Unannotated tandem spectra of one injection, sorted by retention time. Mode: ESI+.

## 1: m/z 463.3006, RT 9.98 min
149.0961:98
151.0732:69
164.0820:107
165.0903:999
166.0955:89
177.0884:92
189.0914:77
203.1093:79
205.1197:85
403.2822:341
404.2869:101
426.3379:80
444.3641:70
463.3021:733

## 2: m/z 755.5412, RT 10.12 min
125.0217:24
375.2492:999
376.2535:227
377.2594:42
403.2814:459
404.2857:90
407.2695:25

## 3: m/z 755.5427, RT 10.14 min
375.2497:999
376.2530:232
377.2552:26
403.2810:332
404.2858:76

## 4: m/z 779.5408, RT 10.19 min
343.2607:47
398.2433:23
399.2502:999
400.2552:222
401.2636:202
402.2655:32
403.2807:953
404.2843:50

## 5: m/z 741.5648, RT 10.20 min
205.1864:47
343.2598:85
349.2023:48
359.2715:43
361.2709:500
362.2749:114
363.2413:62
365.1974:48
375.2509:115
387.2512:94
400.2546:51
403.2815:999
404.2838:343
405.2816:53

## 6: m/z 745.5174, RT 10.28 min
125.0215:34
375.2495:999
376.2526:213
377.2586:33
393.2601:193
394.2652:52
403.2823:24

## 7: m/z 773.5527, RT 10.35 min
333.2399:26
393.2607:999
394.2637:235
395.2671:20
401.2656:256
402.2682:70
403.2818:453
404.2845:125
405.2963:29

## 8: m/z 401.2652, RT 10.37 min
97.1018:49
98.9769:100
107.0830:78
142.9774:44
183.0683:48
195.0569:53
227.9905:47
311.1889:58
357.2058:51
359.2208:48
382.2747:47
383.2767:64
399.2530:112
401.2669:999

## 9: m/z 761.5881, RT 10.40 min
184.0719:23
375.2506:46
376.2540:42
379.2812:999
380.2845:216
381.2900:40
393.2602:227
394.2637:35
401.2673:42
402.2688:53
403.2815:146
404.2846:44
405.2968:539
406.2999:138

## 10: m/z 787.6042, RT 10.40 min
184.0725:127
401.2639:59
402.2688:39
403.2798:185
404.2859:52
405.2971:999
406.3008:255
407.3029:43
433.2956:47

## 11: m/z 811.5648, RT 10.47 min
373.2345:31
401.2661:250
402.2687:59
433.2910:999
434.2942:262
435.2963:39

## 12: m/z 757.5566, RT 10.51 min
379.2811:219
380.2849:53
401.2652:999
402.2688:251
403.2714:31

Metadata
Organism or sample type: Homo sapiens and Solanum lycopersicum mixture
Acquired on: maXis
Study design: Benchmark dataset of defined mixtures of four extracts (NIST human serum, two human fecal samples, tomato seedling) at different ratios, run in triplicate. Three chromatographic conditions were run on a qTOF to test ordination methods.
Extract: 70/30 methanol/water, SPE Oasis HLB
Material: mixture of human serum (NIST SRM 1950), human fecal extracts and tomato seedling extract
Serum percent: 0
Project: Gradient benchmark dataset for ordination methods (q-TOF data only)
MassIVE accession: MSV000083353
